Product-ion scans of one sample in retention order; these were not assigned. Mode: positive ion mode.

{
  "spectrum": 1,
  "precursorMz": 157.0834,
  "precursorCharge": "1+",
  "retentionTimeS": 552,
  "mass_to_charge": [55.054,56.965,57.070,64.096,67.054,69.070,73.045,74.937,78.997,79.054,81.070,93.070,95.085,97.065,97.101,97.953,97.991,102.091,106.992,113.963,114.966,115.964,116.070,121.101,138.086,139.111,157.083],
  "height": [0.02,0.26,0.02,0.02,0.02,0.11,0.02,0.18,0.04,0.02,0.04,0.09,0.04,0.08,0.02,0.03,0.03,0.02,0.06,0.07,0.03,0.57,0.03,0.04,0.02,0.04,1.00]
}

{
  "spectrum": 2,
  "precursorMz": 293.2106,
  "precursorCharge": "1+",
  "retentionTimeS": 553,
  "mass_to_charge": [62.907,64.051,101.060,111.007,115.039,121.966,129.018,139.002,157.049,210.970,211.063],
  "height": [0.02,0.03,0.04,0.04,0.25,0.03,0.23,0.03,1.00,0.03,0.03]
}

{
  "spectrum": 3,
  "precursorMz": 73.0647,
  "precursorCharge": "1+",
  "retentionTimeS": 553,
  "mass_to_charge": [56.050,56.421,60.129,73.065],
  "height": [0.17,0.11,0.11,1.00]
}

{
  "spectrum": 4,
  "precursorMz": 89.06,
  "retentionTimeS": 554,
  "mass_to_charge": [61.028,70.065,72.044,72.081,89.059],
  "height": [0.60,0.90,1.00,0.40,0.19]
}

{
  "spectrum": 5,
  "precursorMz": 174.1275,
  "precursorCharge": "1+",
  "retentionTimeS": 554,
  "mass_to_charge": [55.055,56.965,58.065,67.054,69.070,80.040,82.065,93.070,94.966,97.065,104.008,109.101,110.050,110.104,111.044,113.964,122.019,130.966,132.004,132.081,150.014,155.070,174.128],
  "height": [0.02,0.02,0.02,0.16,0.04,0.03,0.03,0.04,0.03,0.05,0.14,0.29,0.03,0.05,0.06,0.05,0.07,0.05,0.74,0.07,0.14,0.05,1.00]
}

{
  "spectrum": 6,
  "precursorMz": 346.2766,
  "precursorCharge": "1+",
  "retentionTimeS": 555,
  "mass_to_charge": [75.026,89.041,93.037,98.984,107.049,117.073,230.212,242.230,286.219,287.222,304.230,305.232],
  "height": [1.00,0.02,0.06,0.02,0.04,0.17,0.03,0.06,0.58,0.04,0.26,0.03]
}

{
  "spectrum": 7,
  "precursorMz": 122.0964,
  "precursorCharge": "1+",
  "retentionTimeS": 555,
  "mass_to_charge": [56.965,61.007,70.013,70.980,77.020,79.018,86.026,122.096],
  "height": [0.37,0.86,1.00,0.03,0.07,0.36,0.04,0.11]
}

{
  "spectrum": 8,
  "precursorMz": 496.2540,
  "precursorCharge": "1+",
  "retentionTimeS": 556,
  "mass_to_charge": [107.049,108.052,121.065,133.065,147.080,161.096,187.112,188.115,281.153],
  "height": [1.00,0.04,0.03,0.24,0.11,0.06,0.29,0.02,0.06]
}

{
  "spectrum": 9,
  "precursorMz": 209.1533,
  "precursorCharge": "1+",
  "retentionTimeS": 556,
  "mass_to_charge": [55.018,59.049,73.065,84.960,85.963,121.065,125.986,133.101,149.060,177.054,191.069],
  "height": [0.03,0.16,0.02,1.00,0.04,0.02,0.19,0.03,0.03,0.07,0.03]
}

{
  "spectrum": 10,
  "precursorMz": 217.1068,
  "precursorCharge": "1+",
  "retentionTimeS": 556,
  "mass_to_charge": [55.054,69.070,83.049,89.059,96.961,101.060,111.044,111.117,129.054,155.070,156.073,157.966,173.081,199.096,217.106],
  "height": [0.06,0.09,0.26,0.05,0.04,0.12,0.50,0.06,0.04,1.00,0.06,0.02,0.80,0.07,0.63]
}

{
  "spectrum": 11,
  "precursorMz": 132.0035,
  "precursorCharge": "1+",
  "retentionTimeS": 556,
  "mass_to_charge": [56.965,60.045,61.007,69.994,70.012,72.937,73.065,75.026,78.999,79.996,83.997,86.060,87.044,88.004,89.002,91.054,95.012,98.961,100.957,105.070,113.964,114.966,115.964,117.959,127.964,129.979],
  "height": [0.02,0.02,0.03,0.02,0.06,0.18,0.12,0.11,0.34,0.23,0.07,0.02,0.03,0.47,0.20,0.02,0.03,0.06,0.02,0.08,0.23,0.02,1.00,0.46,0.02,0.03]
}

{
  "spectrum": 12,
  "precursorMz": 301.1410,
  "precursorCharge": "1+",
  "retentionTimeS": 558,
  "mass_to_charge": [53.928,74.961,98.975,107.049,108.052,155.036,158.996,167.070,185.046,215.910,219.898,227.071,229.923,267.128,268.099,283.058,291.090],
  "height": [0.03,0.04,0.20,1.00,0.22,0.05,0.21,0.07,0.09,0.05,0.06,0.05,0.04,0.04,0.05,0.07,0.21]
}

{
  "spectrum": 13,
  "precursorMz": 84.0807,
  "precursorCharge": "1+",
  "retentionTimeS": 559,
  "mass_to_charge": [51.069,56.050,80.072,84.081],
  "height": [0.22,0.40,0.25,1.00]
}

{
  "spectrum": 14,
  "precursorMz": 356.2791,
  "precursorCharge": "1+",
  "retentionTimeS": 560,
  "mass_to_charge": [118.078,133.065,133.101,136.944,159.081,159.117,160.125,161.096,162.099,175.112,176.119,177.091,249.185,250.189],
  "height": [0.17,0.05,0.06,0.02,0.06,0.02,0.07,1.00,0.06,0.08,0.38,0.48,0.87,0.09]
}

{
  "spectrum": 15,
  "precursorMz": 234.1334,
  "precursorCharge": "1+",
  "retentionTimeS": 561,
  "mass_to_charge": [83.049,89.059,100.112,101.059,111.044,129.055,155.070,173.081,189.020,199.097,207.031,217.107,218.111],
  "height": [0.05,0.02,0.05,0.05,0.23,0.02,0.37,0.58,0.10,0.09,0.03,1.00,0.06]
}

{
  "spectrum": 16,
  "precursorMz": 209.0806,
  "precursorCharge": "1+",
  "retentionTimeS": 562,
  "mass_to_charge": [59.049,84.960,99.044,125.986,149.060,177.054],
  "height": [0.11,1.00,0.04,0.18,0.04,0.06]
}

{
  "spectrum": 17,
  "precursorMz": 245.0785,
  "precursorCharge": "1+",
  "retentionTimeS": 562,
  "mass_to_charge": [50.935,72.977,75.103,107.049,165.091,175.030,183.202,193.012],
  "height": [0.07,0.08,0.08,0.14,0.56,1.00,0.11,0.09]
}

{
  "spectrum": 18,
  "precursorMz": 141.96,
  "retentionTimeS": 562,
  "mass_to_charge": [55.054,56.965,60.044,61.007,70.013,77.020,79.018,83.085,86.026,95.086,97.101,100.957,102.012,113.964],
  "height": [0.02,0.10,0.07,0.79,1.00,0.06,0.37,0.04,0.04,0.06,0.04,0.04,0.04,0.04]
}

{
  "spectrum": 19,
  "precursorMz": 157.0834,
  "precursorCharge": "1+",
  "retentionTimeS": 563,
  "mass_to_charge": [56.965,57.070,61.063,67.054,69.070,71.049,74.937,75.026,78.997,81.070,93.070,95.085,97.065,97.991,102.091,106.992,111.080,111.968,113.963,115.964,116.071,116.962,121.101,139.075,139.112,157.083],
  "height": [0.20,0.01,0.01,0.02,0.08,0.02,0.17,0.03,0.03,0.03,0.07,0.04,0.09,0.03,0.04,0.09,0.03,0.02,0.03,0.63,0.02,0.02,0.04,0.03,0.09,1.00]
}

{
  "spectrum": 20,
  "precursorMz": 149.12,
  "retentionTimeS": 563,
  "mass_to_charge": [59.049,65.038,73.065,74.068,87.028,87.044,93.033,96.033,104.008,105.033,105.039,121.028,132.003,145.017],
  "height": [0.51,0.03,1.00,0.03,0.05,0.04,0.03,0.12,0.04,0.13,0.03,0.24,0.08,0.03]
}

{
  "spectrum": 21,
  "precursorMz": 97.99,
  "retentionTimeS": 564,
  "mass_to_charge": [56.050,56.965,71.049,72.937,79.054,81.070,87.004,90.948],
  "height": [1.00,0.68,0.16,0.58,0.15,0.23,0.15,0.24]
}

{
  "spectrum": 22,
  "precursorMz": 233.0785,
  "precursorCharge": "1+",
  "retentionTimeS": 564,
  "mass_to_charge": [72.937,83.049,95.085,97.064,97.101,100.112,101.059,111.044,125.096,129.054,155.070,171.101,173.080,199.096,215.127,217.107,233.079],
  "height": [0.02,0.02,0.04,0.02,0.04,0.03,0.02,0.16,0.04,0.02,0.28,0.03,0.50,0.03,0.45,1.00,0.10]
}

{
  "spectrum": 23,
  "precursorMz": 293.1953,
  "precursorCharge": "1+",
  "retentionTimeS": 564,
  "mass_to_charge": [101.060,115.039,129.018,157.049,171.138,215.128,259.153],
  "height": [0.23,0.28,0.15,1.00,0.02,0.07,0.03]
}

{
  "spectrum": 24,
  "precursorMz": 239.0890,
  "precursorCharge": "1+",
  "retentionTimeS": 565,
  "mass_to_charge": [59.049,63.978,88.096,89.060,91.054,103.075,105.033,111.967,119.086,131.846,157.016,163.075,239.088],
  "height": [0.26,0.03,0.03,0.05,0.04,0.06,1.00,0.03,0.05,0.03,0.04,0.66,0.38]
}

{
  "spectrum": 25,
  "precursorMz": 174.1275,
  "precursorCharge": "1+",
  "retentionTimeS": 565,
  "mass_to_charge": [67.054,83.049,95.085,97.064,101.059,101.886,104.009,109.101,111.044,111.844,113.963,122.019,130.966,132.003,132.081,150.014,174.127],
  "height": [0.13,0.03,0.05,0.05,0.03,0.03,0.16,0.20,0.12,0.03,0.05,0.15,0.06,0.65,0.06,0.04,1.00]
}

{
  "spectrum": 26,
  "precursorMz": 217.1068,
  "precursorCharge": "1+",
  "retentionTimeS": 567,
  "mass_to_charge": [55.054,69.070,83.049,83.085,85.065,89.059,101.059,111.044,111.116,112.047,127.075,131.001,155.070,156.073,157.966,173.081,174.084,199.096,217.106],
  "height": [0.06,0.09,0.25,0.05,0.02,0.02,0.12,0.55,0.07,0.02,0.02,0.02,1.00,0.07,0.02,0.86,0.05,0.09,0.67]
}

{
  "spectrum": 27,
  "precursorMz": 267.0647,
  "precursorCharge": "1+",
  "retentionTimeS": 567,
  "mass_to_charge": [73.047,95.085,98.984,195.102,252.042,267.065],
  "height": [0.02,0.02,0.18,0.03,0.03,1.00]
}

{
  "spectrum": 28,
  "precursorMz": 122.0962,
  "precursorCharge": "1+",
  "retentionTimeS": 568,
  "mass_to_charge": [56.965,61.007,70.013,70.980,77.020,79.018,86.026,88.023,95.049,122.096],
  "height": [0.37,0.85,1.00,0.03,0.07,0.31,0.06,0.02,0.02,0.13]
}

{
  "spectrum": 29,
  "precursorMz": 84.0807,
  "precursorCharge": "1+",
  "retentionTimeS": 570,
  "mass_to_charge": [56.050,84.081],
  "height": [0.33,1.00]
}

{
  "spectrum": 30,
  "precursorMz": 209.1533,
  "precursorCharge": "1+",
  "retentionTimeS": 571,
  "mass_to_charge": [59.049,81.070,84.960,85.963,86.956,93.070,99.044,99.080,103.054,107.085,109.101,125.986,126.990,131.086,133.101,149.060,153.091,177.055,191.070,191.106],
  "height": [0.19,0.02,1.00,0.03,0.02,0.04,0.09,0.09,0.02,0.03,0.09,0.16,0.02,0.03,0.04,0.02,0.08,0.04,0.03,0.03]
}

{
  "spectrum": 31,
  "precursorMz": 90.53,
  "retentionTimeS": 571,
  "mass_to_charge": [56.965,65.039,72.081,80.071],
  "height": [0.51,0.28,1.00,0.13]
}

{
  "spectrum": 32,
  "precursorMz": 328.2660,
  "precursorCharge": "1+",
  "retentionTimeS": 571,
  "mass_to_charge": [75.026,83.998,93.037,98.984,107.050,117.073,185.939,246.863,262.253,286.219],
  "height": [0.79,0.03,0.04,1.00,0.04,0.05,0.04,0.05,0.05,0.15]
}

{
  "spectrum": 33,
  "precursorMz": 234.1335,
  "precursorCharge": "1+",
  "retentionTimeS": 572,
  "mass_to_charge": [83.049,100.112,101.060,111.044,144.995,155.070,163.005,173.081,174.085,189.020,199.096,217.107,218.111],
  "height": [0.07,0.10,0.07,0.21,0.02,0.41,0.03,0.60,0.06,0.09,0.09,1.00,0.07]
}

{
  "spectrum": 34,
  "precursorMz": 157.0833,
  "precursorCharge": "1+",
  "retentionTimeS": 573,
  "mass_to_charge": [55.054,56.965,59.049,62.092,69.070,73.065,74.938,78.997,79.054,81.070,83.049,85.065,88.076,93.070,95.085,97.065,97.101,97.991,102.091,102.933,106.992,111.080,113.963,115.964,116.070,139.075,139.111,157.083],
  "height": [0.02,0.22,0.03,0.01,0.09,0.02,0.14,0.02,0.02,0.04,0.02,0.02,0.02,0.03,0.03,0.04,0.02,0.04,0.03,0.02,0.03,0.02,0.02,0.62,0.03,0.02,0.04,1.00]
}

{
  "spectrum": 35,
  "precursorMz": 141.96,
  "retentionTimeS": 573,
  "mass_to_charge": [56.965,60.045,61.007,70.013,77.020,79.018,83.085,86.026,88.023,95.085,97.101,100.957,102.013],
  "height": [0.08,0.05,0.85,1.00,0.07,0.36,0.03,0.05,0.03,0.03,0.03,0.03,0.03]
}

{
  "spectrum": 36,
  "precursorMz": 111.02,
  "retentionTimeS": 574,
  "mass_to_charge": [56.965,61.007,64.080,68.993,69.070,70.013,72.937,77.999,78.999,79.018,79.996,80.050,82.996,87.004,88.004,89.002,90.948,91.054,93.070,94.012,98.961],
  "height": [0.92,0.61,0.05,0.14,0.30,1.00,0.65,0.81,0.45,0.31,0.12,0.06,0.07,0.54,0.76,0.28,0.09,0.07,0.11,0.06,0.07]
}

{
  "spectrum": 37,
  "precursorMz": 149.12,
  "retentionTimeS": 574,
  "mass_to_charge": [59.049,65.039,73.065,74.068,82.017,87.028,87.044,93.033,96.033,104.009,105.033,105.040,121.028,122.019,131.049,132.003],
  "height": [0.55,0.03,1.00,0.04,0.02,0.06,0.03,0.03,0.11,0.03,0.08,0.05,0.25,0.03,0.03,0.06]
}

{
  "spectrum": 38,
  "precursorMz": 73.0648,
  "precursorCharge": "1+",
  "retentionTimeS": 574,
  "mass_to_charge": [51.304,56.184,73.065],
  "height": [0.13,0.16,1.00]
}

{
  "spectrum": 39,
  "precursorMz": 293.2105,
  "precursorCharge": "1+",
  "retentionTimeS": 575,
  "mass_to_charge": [82.083,101.060,105.018,115.039,129.018,133.050,151.829,157.049],
  "height": [0.02,0.02,0.02,0.17,0.20,0.03,0.02,1.00]
}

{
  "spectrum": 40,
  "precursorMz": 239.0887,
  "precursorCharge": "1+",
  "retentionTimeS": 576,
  "mass_to_charge": [56.965,59.049,98.984,103.075,105.033,105.874,119.086,127.016,129.896,149.059,154.096,161.926,163.075,239.089],
  "height": [0.04,0.44,0.26,0.07,1.00,0.05,0.04,0.07,0.04,0.06,0.05,0.04,0.85,0.39]
}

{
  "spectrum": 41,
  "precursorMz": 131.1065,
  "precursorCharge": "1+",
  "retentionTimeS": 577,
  "mass_to_charge": [68.993,72.937,73.065,75.026,77.999,78.999,83.997,85.006,87.004,88.004,89.060,95.012,98.961,113.964,114.965,115.964,127.979],
  "height": [0.02,0.07,0.06,0.06,0.11,0.15,0.03,0.02,0.08,0.20,0.04,0.02,0.04,1.00,0.03,0.38,0.08]
}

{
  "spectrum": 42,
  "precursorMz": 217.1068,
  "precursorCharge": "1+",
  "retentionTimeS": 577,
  "mass_to_charge": [55.054,69.070,83.049,85.065,89.059,95.085,101.060,111.044,111.116,129.054,135.117,152.143,155.070,156.073,173.081,174.085,180.138,198.149,199.097,217.106],
  "height": [0.04,0.12,0.26,0.02,0.02,0.03,0.10,0.50,0.06,0.05,0.03,0.02,1.00,0.05,0.80,0.02,0.04,0.06,0.10,0.59]
}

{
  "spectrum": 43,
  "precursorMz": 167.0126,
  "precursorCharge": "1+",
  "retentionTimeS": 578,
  "mass_to_charge": [59.049,73.065,84.938,84.960,107.086,108.961,111.021,124.956,125.964,125.986,126.972,142.967,149.023],
  "height": [0.10,0.27,0.04,1.00,0.02,0.05,0.08,0.08,0.04,0.06,0.07,0.13,0.05]
}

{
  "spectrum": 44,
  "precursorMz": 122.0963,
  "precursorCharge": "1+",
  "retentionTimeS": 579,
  "mass_to_charge": [56.965,61.007,70.013,70.980,77.020,79.018,86.025,88.023,95.049,122.096],
  "height": [0.36,0.79,1.00,0.02,0.06,0.33,0.06,0.02,0.02,0.17]
}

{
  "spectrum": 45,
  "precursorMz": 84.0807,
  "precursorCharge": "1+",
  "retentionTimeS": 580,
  "mass_to_charge": [50.038,50.911,84.081],
  "height": [0.38,0.41,1.00]
}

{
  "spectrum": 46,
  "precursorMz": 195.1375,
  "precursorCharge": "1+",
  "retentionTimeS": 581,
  "mass_to_charge": [71.952,72.937,81.033,89.060,108.961,109.959,112.967,113.940,113.964,126.972,127.980,133.086,135.044,154.967,163.075,177.091],
  "height": [0.04,0.15,0.09,0.13,0.04,0.06,0.07,0.09,1.00,0.05,0.06,0.04,0.04,0.06,0.14,0.04]
}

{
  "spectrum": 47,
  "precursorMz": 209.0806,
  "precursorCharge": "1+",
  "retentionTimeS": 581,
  "mass_to_charge": [59.049,84.960,125.986,177.055],
  "height": [0.12,1.00,0.17,0.05]
}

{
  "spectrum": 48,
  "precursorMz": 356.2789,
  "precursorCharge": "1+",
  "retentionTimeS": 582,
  "mass_to_charge": [75.026,118.078,133.101,159.080,159.116,160.124,161.096,162.099,175.111,176.119,177.091,177.123,193.123,249.185,250.188],
  "height": [0.03,0.16,0.02,0.03,0.03,0.06,1.00,0.06,0.03,0.37,0.46,0.03,0.02,0.92,0.07]
}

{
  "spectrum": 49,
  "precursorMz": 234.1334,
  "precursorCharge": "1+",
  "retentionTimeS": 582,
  "mass_to_charge": [83.049,100.112,101.060,111.044,155.070,173.081,174.084,179.106,189.021,199.096,217.107,218.110],
  "height": [0.07,0.10,0.03,0.25,0.37,0.63,0.03,0.02,0.07,0.08,1.00,0.06]
}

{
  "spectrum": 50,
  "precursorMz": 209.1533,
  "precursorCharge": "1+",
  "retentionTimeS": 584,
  "mass_to_charge": [55.018,59.049,73.065,84.960,109.064,121.065,121.102,125.986,131.048,133.101,149.060,149.132,177.054,177.958,191.070,209.154],
  "height": [0.03,0.28,0.03,1.00,0.02,0.08,0.02,0.16,0.02,0.03,0.07,0.03,0.05,0.02,0.04,0.03]
}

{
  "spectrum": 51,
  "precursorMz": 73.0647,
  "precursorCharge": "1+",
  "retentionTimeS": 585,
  "mass_to_charge": [51.386,53.806,59.609,60.711,63.622,69.777,70.687,73.065],
  "height": [0.12,0.11,0.11,0.12,0.12,0.12,0.12,1.00]
}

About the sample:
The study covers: Bacteria, Fungi
Acquired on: Q Exactive Plus
Sample: method: reverse phase LC-MS/MS, Q Exactive Plus; extract: ethanol swab extract; material: surface swab extract (ethanol) of wetted wood coupon
Project: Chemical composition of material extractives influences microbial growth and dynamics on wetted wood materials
